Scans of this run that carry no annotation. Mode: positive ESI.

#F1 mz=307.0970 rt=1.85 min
|M/Z|rel. int. %|
|---|---|
|112.0750|7|
|123.0435|8|
|139.0397|100|
|140.0410|9|
|151.0403|6|
|163.0361|17|
|169.0672|33|
|180.9592|11|
|181.0505|10|
|221.0471|6|
|221.9850|7|
|229.0473|7|
|230.9006|8|
|230.9143|19|
|247.0605|11|
|249.0384|9|
|265.9764|9|
|307.0966|19|

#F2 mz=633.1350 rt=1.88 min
|M/Z|rel. int. %|
|---|---|
|139.0416|3|
|153.0197|4|
|267.0509|7|
|277.0330|4|
|295.0469|12|
|296.0492|2|
|313.0561|100|
|314.0598|17|
|315.0624|3|
|329.0641|5|
|445.0744|2|
|463.0878|10|
|465.0797|4|

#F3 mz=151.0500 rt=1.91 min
|M/Z|rel. int. %|
|---|---|
|70.9576|3|
|72.9372|19|
|77.0387|7|
|79.0547|5|
|95.0502|10|
|97.0664|2|
|105.0335|5|
|107.0504|8|
|111.9685|4|
|113.9642|44|
|123.0443|100|
|124.0481|8|
|125.0593|9|
|133.0289|45|
|134.0332|4|
|135.0441|8|

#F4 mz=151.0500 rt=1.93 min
|M/Z|rel. int. %|
|---|---|
|67.0539|3|
|70.9421|3|
|70.9566|4|
|72.9374|46|
|77.0400|3|
|79.0571|3|
|95.0482|7|
|105.0335|3|
|107.0497|8|
|111.9705|8|
|113.9643|100|
|123.0449|73|
|124.0458|8|
|125.0253|3|
|125.0638|4|
|133.0294|39|
|134.0325|5|
|135.0446|6|

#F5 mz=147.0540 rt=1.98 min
|M/Z|rel. int. %|
|---|---|
|65.0380|2|
|91.0546|42|
|92.0571|5|
|105.9543|3|
|119.0497|100|
|120.0539|13|
|123.0434|4|

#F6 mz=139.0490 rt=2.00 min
|M/Z|rel. int. %|
|---|---|
|60.9863|8|
|65.0395|8|
|68.9971|6|
|76.9973|6|
|80.9437|7|
|86.0030|8|
|93.0337|12|
|97.9687|8|
|98.9614|72|
|98.9854|32|
|100.9575|20|
|102.0135|100|
|111.0444|41|
|116.9697|6|
|120.0249|6|
|120.0411|6|
|121.0282|27|
|121.9711|6|

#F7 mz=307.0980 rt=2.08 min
|M/Z|rel. int. %|
|---|---|
|112.0761|39|
|113.0803|3|
|123.0445|3|
|139.0396|100|
|140.0431|7|
|151.0385|7|
|163.0400|11|
|166.0839|14|
|169.0480|4|
|181.0498|10|
|182.0509|11|
|183.0004|3|
|195.0666|3|
|214.0745|26|
|215.0784|4|
|247.0598|4|
|261.0878|4|
|289.0757|3|

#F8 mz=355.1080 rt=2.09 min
|M/Z|rel. int. %|
|---|---|
|112.0761|100|
|139.0385|5|
|163.0379|6|
|168.0114|12|
|184.0053|4|
|198.0208|15|
|212.0002|21|
|213.0050|5|
|216.0313|12|
|230.0472|18|
|249.0681|10|
|277.0638|18|
|279.0783|5|
|288.0300|4|
|295.0746|11|
|309.0887|16|
|314.9927|6|
|317.0311|6|

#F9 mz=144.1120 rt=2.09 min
|M/Z|rel. int. %|
|---|---|
|71.0495|14|
|84.0449|22|
|84.0812|32|
|99.0445|3|
|112.0766|100|
|112.1070|4|
|113.0797|8|

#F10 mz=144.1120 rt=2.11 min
|M/Z|rel. int. %|
|---|---|
|71.0498|14|
|84.0448|22|
|84.0810|30|
|99.0443|3|
|112.0765|100|
|112.1067|4|
|113.0795|8|

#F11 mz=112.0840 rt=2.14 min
|M/Z|rel. int. %|
|---|---|
|72.0846|3|
|72.9382|6|
|82.0662|2|
|84.0445|100|
|84.0802|20|
|85.0461|6|

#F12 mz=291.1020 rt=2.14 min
|M/Z|rel. int. %|
|---|---|
|112.0738|4|
|113.9653|7|
|118.0840|4|
|123.0449|33|
|124.0482|4|
|139.0397|100|
|140.0428|10|
|147.0446|19|
|150.1098|29|
|151.0395|10|
|151.1132|4|
|163.0373|5|
|165.0547|21|
|207.0661|12|
|233.0448|3|
|247.0620|12|
|249.0813|6|
|275.0548|4|

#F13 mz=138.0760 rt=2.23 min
|M/Z|rel. int. %|
|---|---|
|69.0444|16|
|81.0460|5|
|82.0531|3|
|83.0606|35|
|84.0649|3|
|96.9602|3|
|97.9651|4|
|98.9610|23|
|98.9848|8|
|100.9561|3|
|109.0406|9|
|110.0714|100|
|111.0561|15|
|111.0751|5|
|112.0398|4|
|121.0292|4|
|122.0322|3|
|123.0427|26|

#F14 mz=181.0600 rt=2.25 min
|M/Z|rel. int. %|
|---|---|
|56.9423|6|
|95.9730|7|
|96.9713|3|
|97.9689|100|
|98.9625|10|
|98.9755|7|
|99.9672|3|
|100.0392|9|
|100.9312|5|
|100.9558|5|
|113.9628|9|
|126.0931|3|
|135.0475|2|
|139.9629|5|
|141.9590|37|
|142.9612|4|
|163.0395|9|
|165.0210|6|

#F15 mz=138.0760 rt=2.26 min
|M/Z|rel. int. %|
|---|---|
|69.0455|13|
|80.9437|6|
|81.0427|4|
|83.0604|33|
|96.9596|9|
|97.0369|6|
|97.9677|6|
|98.9619|41|
|98.9841|23|
|100.9584|8|
|109.0406|10|
|110.0715|100|
|111.0450|14|
|111.0732|7|
|112.0474|7|
|121.0268|6|
|122.0367|5|
|123.0437|21|

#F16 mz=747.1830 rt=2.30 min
|M/Z|rel. int. %|
|---|---|
|123.0444|38|
|127.0380|57|
|139.0391|57|
|153.0198|67|
|263.0561|24|
|273.0760|25|
|275.0505|43|
|287.0559|100|
|288.0569|25|
|289.0715|27|
|299.0529|30|
|305.0652|63|
|317.0648|42|
|425.0865|92|
|426.0873|50|
|427.0930|28|
|443.0961|71|
|579.1125|47|

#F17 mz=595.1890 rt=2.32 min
|M/Z|rel. int. %|
|---|---|
|313.0705|26|
|355.0776|22|
|379.0799|27|
|409.0899|39|
|421.0910|22|
|427.1015|33|
|433.1132|61|
|439.1010|29|
|457.1125|100|
|458.1147|34|
|475.1227|34|
|481.1131|28|
|499.1211|24|
|511.1245|25|
|523.1232|28|
|541.1352|34|
|559.1423|40|
|577.1582|39|

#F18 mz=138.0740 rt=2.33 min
|M/Z|rel. int. %|
|---|---|
|65.0403|10|
|69.0433|16|
|85.0318|6|
|86.0057|7|
|93.0341|16|
|96.9620|8|
|97.0409|10|
|97.0667|7|
|98.9613|100|
|98.9846|33|
|100.9563|25|
|109.0400|7|
|110.0714|33|
|111.0433|19|
|120.0434|6|
|121.0268|12|
|121.0381|8|
|123.0422|16|

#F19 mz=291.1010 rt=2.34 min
|M/Z|rel. int. %|
|---|---|
|123.0447|46|
|124.0491|4|
|139.0395|100|
|140.0430|10|
|147.0446|16|
|151.0389|4|
|161.0615|2|
|163.0389|3|
|165.0548|23|
|169.0506|2|
|189.0559|2|
|207.0658|15|
|231.0665|4|
|249.0755|2|
|273.0769|3|
|277.0721|2|

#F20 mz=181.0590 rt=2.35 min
|M/Z|rel. int. %|
|---|---|
|56.9427|2|
|74.9546|2|
|95.9739|9|
|97.9694|100|
|98.9642|19|
|100.9329|4|
|100.9558|4|
|113.9639|7|
|118.9390|2|
|139.0392|3|
|139.9627|2|
|140.9627|4|
|141.9587|33|
|163.0386|2|
|163.0507|3|
|165.0175|5|

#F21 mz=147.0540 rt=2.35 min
|M/Z|rel. int. %|
|---|---|
|91.0548|42|
|92.0583|3|
|119.0497|100|
|120.0524|9|
|123.0440|2|

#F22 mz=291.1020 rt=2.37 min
|M/Z|rel. int. %|
|---|---|
|123.0447|45|
|123.0768|2|
|124.0480|4|
|139.0398|100|
|139.0746|5|
|140.0428|8|
|147.0447|16|
|151.0396|3|
|161.0603|2|
|163.0396|2|
|165.0552|21|
|166.0586|2|
|169.0500|3|
|179.0706|2|
|207.0657|14|
|249.0757|3|
|273.0759|3|

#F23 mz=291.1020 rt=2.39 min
|M/Z|rel. int. %|
|---|---|
|123.0447|46|
|124.0481|4|
|139.0397|100|
|139.0734|3|
|140.0433|9|
|147.0444|16|
|151.0397|3|
|161.0597|2|
|163.0394|3|
|165.0553|21|
|166.0586|2|
|169.0502|3|
|179.0697|3|
|207.0653|15|
|208.0682|2|
|249.0761|3|
|273.0759|2|

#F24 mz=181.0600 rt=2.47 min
|M/Z|rel. int. %|
|---|---|
|56.9420|7|
|84.9603|4|
|95.9745|3|
|97.9696|100|
|98.9605|16|
|98.9697|10|
|99.9691|4|
|100.9317|14|
|100.9568|9|
|113.9614|9|
|135.0450|3|
|139.0352|6|
|139.0478|4|
|141.9585|43|
|153.0565|4|
|163.0374|9|
|165.0183|30|
|166.0494|3|

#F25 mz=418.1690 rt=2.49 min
|M/Z|rel. int. %|
|---|---|
|112.0764|3|
|139.0399|8|
|177.0549|4|
|205.0498|16|
|217.0501|4|
|229.0496|6|
|250.1076|100|
|251.1105|14|
|262.1068|23|
|263.1095|4|
|274.1072|9|
|327.0853|15|
|328.0915|2|
|355.0806|10|
|356.0858|3|
|373.0923|3|
|400.1389|29|
|401.1442|7|

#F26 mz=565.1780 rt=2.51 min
|M/Z|rel. int. %|
|---|---|
|379.0814|32|
|391.0811|19|
|397.0915|22|
|409.0921|71|
|410.0955|19|
|427.1026|100|
|428.1055|25|
|445.1107|26|
|457.1117|27|
|469.1130|24|
|481.1138|42|
|493.1133|23|
|499.1236|39|
|511.1237|78|
|512.1269|24|
|529.1346|65|
|530.1371|21|
|547.1452|50|

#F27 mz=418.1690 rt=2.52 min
|M/Z|rel. int. %|
|---|---|
|139.0392|2|
|177.0548|3|
|205.0487|15|
|250.1075|100|
|251.1116|18|
|262.1070|11|
|263.1124|3|
|274.1067|4|
|327.0876|5|
|355.0810|4|
|400.1380|14|
|401.1416|4|

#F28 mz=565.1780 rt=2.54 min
|M/Z|rel. int. %|
|---|---|
|325.0710|10|
|379.0815|24|
|391.0814|17|
|409.0922|70|
|410.0958|18|
|427.1028|100|
|428.1050|25|
|445.1095|14|
|457.1122|12|
|475.1169|14|
|481.1126|36|
|493.1125|15|
|499.1237|32|
|511.1235|71|
|512.1263|21|
|529.1345|53|
|530.1381|15|
|547.1445|33|

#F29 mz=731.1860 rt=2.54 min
|M/Z|rel. int. %|
|---|---|
|123.0454|48|
|127.0392|50|
|139.0403|46|
|151.0396|19|
|163.0395|22|
|247.0589|47|
|259.0608|21|
|271.0585|39|
|273.0738|20|
|275.0549|47|
|287.0530|44|
|289.0709|89|
|301.0699|58|
|409.0914|100|
|410.0963|20|
|427.1017|40|
|443.0932|22|
|579.1133|26|

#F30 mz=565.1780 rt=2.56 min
|M/Z|rel. int. %|
|---|---|
|379.0808|36|
|391.0805|21|
|397.0919|26|
|409.0927|78|
|410.0955|20|
|427.1021|100|
|428.1045|27|
|445.1125|25|
|457.1094|31|
|469.1120|26|
|481.1125|47|
|493.1133|29|
|499.1237|46|
|511.1222|88|
|512.1265|26|
|529.1343|68|
|530.1360|24|
|547.1436|49|

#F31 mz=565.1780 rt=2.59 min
|M/Z|rel. int. %|
|---|---|
|379.0809|44|
|397.0912|69|
|409.0921|75|
|415.1024|34|
|427.1008|83|
|445.1122|65|
|451.1031|43|
|457.1123|52|
|469.1127|68|
|470.1170|27|
|481.1128|59|
|493.1125|55|
|499.1242|60|
|511.1236|100|
|512.1266|27|
|529.1339|92|
|530.1331|24|
|547.1445|80|

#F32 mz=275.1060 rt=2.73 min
|M/Z|rel. int. %|
|---|---|
|107.0499|25|
|125.0247|5|
|139.0395|100|
|140.0433|9|
|145.0665|3|
|149.0606|27|
|150.0615|3|
|169.0492|4|
|177.0138|2|
|191.0702|15|
|193.9292|2|
|233.0783|4|
|257.0465|3|
|257.0822|2|

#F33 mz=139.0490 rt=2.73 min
|M/Z|rel. int. %|
|---|---|
|60.9856|14|
|65.0397|8|
|67.0549|5|
|80.9706|11|
|83.0487|7|
|86.0017|8|
|93.0369|9|
|97.9694|9|
|98.9618|100|
|98.9833|21|
|99.9598|13|
|100.9576|26|
|102.0136|82|
|108.9646|5|
|110.0672|6|
|111.0444|45|
|120.0261|6|
|121.0305|36|

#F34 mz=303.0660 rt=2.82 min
|M/Z|rel. int. %|
|---|---|
|111.0080|5|
|133.0289|4|
|139.0393|11|
|151.0392|4|
|153.0189|39|
|153.0541|3|
|154.0201|3|
|161.0261|5|
|177.0546|5|
|179.0348|100|
|180.0376|6|
|203.0352|13|
|245.0447|3|
|269.0446|3|
|287.0555|25|
|288.0600|4|

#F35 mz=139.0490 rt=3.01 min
|M/Z|rel. int. %|
|---|---|
|60.9873|11|
|65.0401|13|
|80.9476|10|
|80.9745|11|
|83.0470|7|
|93.0310|12|
|93.0403|7|
|95.0509|7|
|96.9629|14|
|97.9701|9|
|98.9607|100|
|98.9845|56|
|100.9575|29|
|102.0136|93|
|111.0442|35|
|115.0607|6|
|120.0244|7|
|121.0281|46|

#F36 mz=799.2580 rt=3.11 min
|M/Z|rel. int. %|
|---|---|
|111.0445|4|
|129.0553|13|
|145.0501|2|
|189.0762|17|
|287.0556|100|
|288.0585|17|
|289.0602|3|
|351.1289|3|
|449.1090|6|

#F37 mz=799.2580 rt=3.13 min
|M/Z|rel. int. %|
|---|---|
|129.0552|11|
|145.0513|2|
|189.0767|14|
|287.0550|100|
|288.0582|15|
|289.0596|4|
|351.1291|3|
|449.1078|7|
|479.0975|3|
|647.0940|5|

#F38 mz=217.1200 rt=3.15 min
|M/Z|rel. int. %|
|---|---|
|83.0493|10|
|87.0451|2|
|89.0240|3|
|89.0603|5|
|101.0605|10|
|111.0446|52|
|112.0485|4|
|127.0757|5|
|129.0555|4|
|155.0712|100|
|156.0744|10|
|173.0814|66|
|174.0849|7|
|199.0974|7|

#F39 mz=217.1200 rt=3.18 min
|M/Z|rel. int. %|
|---|---|
|83.0496|9|
|85.0653|3|
|89.0605|5|
|101.0603|8|
|111.0446|53|
|112.0491|3|
|113.0570|2|
|127.0750|6|
|129.0539|4|
|134.9587|2|
|136.9331|4|
|155.0713|100|
|156.0756|7|
|173.0814|62|
|174.0834|6|
|177.0921|49|
|189.0927|3|
|199.0974|7|

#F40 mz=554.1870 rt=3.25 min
|M/Z|rel. int. %|
|---|---|
|205.0498|10|
|250.1077|100|
|251.1115|16|
|262.1074|15|
|263.1095|2|
|384.1437|11|
|385.1487|4|

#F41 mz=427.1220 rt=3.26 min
|M/Z|rel. int. %|
|---|---|
|107.0498|100|
|108.0530|9|
|139.0398|77|
|140.0424|6|
|149.0608|8|
|151.0390|5|
|153.0187|33|
|154.0228|3|
|257.0805|12|
|275.0918|21|
|276.0952|3|

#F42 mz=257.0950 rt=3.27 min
|M/Z|rel. int. %|
|---|---|
|107.0499|100|
|108.0529|9|
|131.0482|8|
|134.9574|2|
|136.9308|9|
|139.0406|4|
|147.0813|5|
|151.0356|3|
|163.0396|7|
|164.0433|2|
|177.9502|2|
|178.0579|2|
|219.0990|4|
|231.0612|3|
|239.0687|5|
|255.0631|21|

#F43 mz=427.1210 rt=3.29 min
|M/Z|rel. int. %|
|---|---|
|107.0497|100|
|108.0529|10|
|139.0393|88|
|140.0439|8|
|149.0605|7|
|151.0404|3|
|153.0181|35|
|154.0211|4|
|167.0335|4|
|257.0813|10|
|258.0841|2|
|275.0906|22|
|276.0971|5|

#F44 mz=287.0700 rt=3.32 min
|M/Z|rel. int. %|
|---|---|
|111.0082|6|
|123.0458|5|
|139.0399|100|
|140.0437|4|
|147.0457|7|
|151.0408|4|
|153.0185|19|
|153.0525|3|
|163.0399|39|
|163.0711|4|
|164.0464|6|
|165.0551|3|
|179.0689|5|
|205.0503|14|
|206.9381|4|
|208.9592|3|
|231.0660|10|
|247.0291|4|

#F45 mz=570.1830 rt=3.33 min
|M/Z|rel. int. %|
|---|---|
|139.0392|7|
|189.0570|2|
|217.0499|8|
|238.1072|14|
|239.1119|2|
|250.1071|12|
|251.1123|2|
|262.1073|100|
|263.1105|15|
|327.0874|9|
|328.0882|3|
|337.0710|2|
|355.0826|24|
|356.0816|5|
|400.1392|53|
|401.1432|16|

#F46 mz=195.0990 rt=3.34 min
|M/Z|rel. int. %|
|---|---|
|71.9529|3|
|72.9370|16|
|91.0547|2|
|107.0855|9|
|110.0716|9|
|113.9641|57|
|114.9496|4|
|114.9683|3|
|115.9626|3|
|121.0643|2|
|133.1015|12|
|135.0444|7|
|135.1171|18|
|138.0669|100|
|139.0674|9|
|161.0967|10|
|179.1071|38|
|180.1119|5|

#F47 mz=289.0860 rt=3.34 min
|M/Z|rel. int. %|
|---|---|
|123.0413|11|
|139.0401|100|
|147.0433|11|
|149.0966|4|
|151.0428|5|
|153.0177|6|
|163.0359|23|
|179.0328|7|
|179.0694|6|
|201.0794|9|
|205.0513|18|
|206.9285|5|
|206.9475|6|
|206.9790|6|
|207.0795|5|
|210.9998|6|
|271.0605|8|
|287.0498|4|

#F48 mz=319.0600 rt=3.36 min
|M/Z|rel. int. %|
|---|---|
|137.0606|26|
|147.0443|45|
|151.0458|40|
|153.0185|34|
|158.9956|27|
|163.0358|27|
|163.0750|29|
|165.0551|37|
|173.0246|49|
|188.0076|26|
|202.9539|25|
|217.0434|39|
|217.0589|100|
|233.0476|31|
|237.7386|26|
|263.0807|25|
|274.0838|29|
|279.1307|50|

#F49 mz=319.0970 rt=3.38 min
|M/Z|rel. int. %|
|---|---|
|123.0443|9|
|124.0455|3|
|139.0422|2|
|147.0451|16|
|165.0554|13|
|167.0346|100|
|168.0369|11|
|197.0435|5|
|209.0426|3|
|279.0605|2|

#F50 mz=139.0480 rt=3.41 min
|M/Z|rel. int. %|
|---|---|
|60.9876|5|
|65.0364|6|
|76.9995|8|
|79.0173|7|
|80.9431|8|
|80.9741|11|
|97.9683|5|
|98.9616|100|
|98.9843|48|
|100.9570|22|
|102.0138|86|
|110.0736|6|
|112.0218|4|
|115.0555|4|
|120.0219|9|
|121.0279|13|
|121.9727|5|
|136.0254|4|

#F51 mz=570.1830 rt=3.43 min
|M/Z|rel. int. %|
|---|---|
|177.0543|3|
|205.0497|11|
|217.0490|3|
|238.1124|2|
|250.1079|100|
|251.1102|16|
|262.1077|62|
|263.1111|12|
|327.0858|3|
|355.0794|3|
|400.1388|20|
|401.1428|4|

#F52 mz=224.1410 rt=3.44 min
|M/Z|rel. int. %|
|---|---|
|60.0809|2|
|79.0542|13|
|93.0703|30|
|97.9698|14|
|101.9497|14|
|113.9657|2|
|119.0513|4|
|121.0656|22|
|122.0691|2|
|137.9638|6|
|138.9732|3|
|141.9581|10|
|142.9764|2|
|161.0930|2|
|163.0741|4|
|165.0555|100|
|166.0612|8|
|182.9571|5|

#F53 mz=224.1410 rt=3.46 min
|M/Z|rel. int. %|
|---|---|
|58.0653|4|
|60.0811|3|
|79.0547|6|
|91.0548|3|
|93.0703|32|
|94.0747|5|
|97.9679|20|
|101.9489|9|
|119.0490|4|
|121.0652|24|
|122.0703|2|
|139.9645|2|
|141.9603|10|
|163.0705|4|
|165.0549|100|
|166.0598|9|
|174.0579|2|

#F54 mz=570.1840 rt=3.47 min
|M/Z|rel. int. %|
|---|---|
|139.0402|6|
|189.0555|2|
|217.0483|7|
|238.1074|14|
|239.1101|3|
|250.1076|12|
|251.1089|2|
|262.1079|100|
|263.1110|15|
|327.0873|12|
|328.0909|2|
|355.0812|26|
|356.0848|6|
|400.1394|53|
|401.1419|12|
|402.1454|2|
|418.1520|3|

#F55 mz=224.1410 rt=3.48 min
|M/Z|rel. int. %|
|---|---|
|58.0652|4|
|60.0799|4|
|79.0549|7|
|91.0527|3|
|93.0703|31|
|94.0732|3|
|97.9697|12|
|101.9513|7|
|113.9663|3|
|119.0496|5|
|121.0651|31|
|122.0670|3|
|141.9355|4|
|141.9596|7|
|163.0723|5|
|165.0551|100|
|166.0577|12|
|182.9597|4|

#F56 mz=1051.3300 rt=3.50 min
|M/Z|rel. int. %|
|---|---|
|85.0286|5|
|127.0391|3|
|129.0549|3|
|145.0499|9|
|147.0450|38|
|148.0472|4|
|163.0614|5|
|165.0551|3|
|279.0885|10|
|291.0873|8|
|303.0500|45|
|304.0528|8|
|309.0974|100|
|310.1010|18|
|311.1024|3|
|441.1399|15|
|442.1447|3|
|455.1548|6|

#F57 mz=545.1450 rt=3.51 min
|M/Z|rel. int. %|
|---|---|
|73.0273|6|
|115.0417|4|
|147.0445|100|
|148.0476|11|
|303.0488|5|
|319.0726|19|
|325.9877|8|
|328.0784|9|
|329.0574|12|
|329.0883|4|
|347.0641|32|
|365.0714|6|
|367.0126|7|
|394.1051|18|
|464.0161|10|
|475.1082|5|
|491.1067|51|
|492.1089|13|

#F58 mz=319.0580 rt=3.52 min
|M/Z|rel. int. %|
|---|---|
|138.9164|37|
|139.0380|74|
|147.0395|23|
|151.0380|95|
|153.0167|41|
|163.0393|28|
|163.0738|34|
|167.0323|52|
|200.1496|24|
|223.0628|25|
|225.8412|42|
|233.0459|32|
|243.0370|25|
|257.0453|100|
|283.1252|28|
|283.1406|49|
|288.0623|24|
|301.1401|41|

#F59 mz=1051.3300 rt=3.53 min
|M/Z|rel. int. %|
|---|---|
|127.0402|5|
|129.0550|3|
|145.0511|8|
|147.0444|43|
|147.0648|3|
|148.0473|5|
|279.0844|10|
|279.1026|5|
|291.0880|8|
|303.0505|46|
|304.0511|7|
|309.0971|100|
|310.1025|18|
|311.1051|3|
|441.1370|15|
|455.1475|6|
|587.1940|4|
|611.1396|4|

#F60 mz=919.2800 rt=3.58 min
|M/Z|rel. int. %|
|---|---|
|85.0282|9|
|127.0389|5|
|129.0550|5|
|145.0503|19|
|147.0445|47|
|147.0657|3|
|148.0473|4|
|163.0600|9|
|165.0568|3|
|179.0552|4|
|273.0984|3|
|291.0868|14|
|303.0496|46|
|304.0506|8|
|309.0974|100|
|310.1013|18|
|455.1525|8|
|611.1389|3|

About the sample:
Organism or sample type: Camellia sinensis
Study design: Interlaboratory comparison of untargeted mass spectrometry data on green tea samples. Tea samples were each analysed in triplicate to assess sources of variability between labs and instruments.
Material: green tea
Project: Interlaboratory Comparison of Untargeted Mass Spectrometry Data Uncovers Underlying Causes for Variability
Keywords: natural products, green tea, comparison
MassIVE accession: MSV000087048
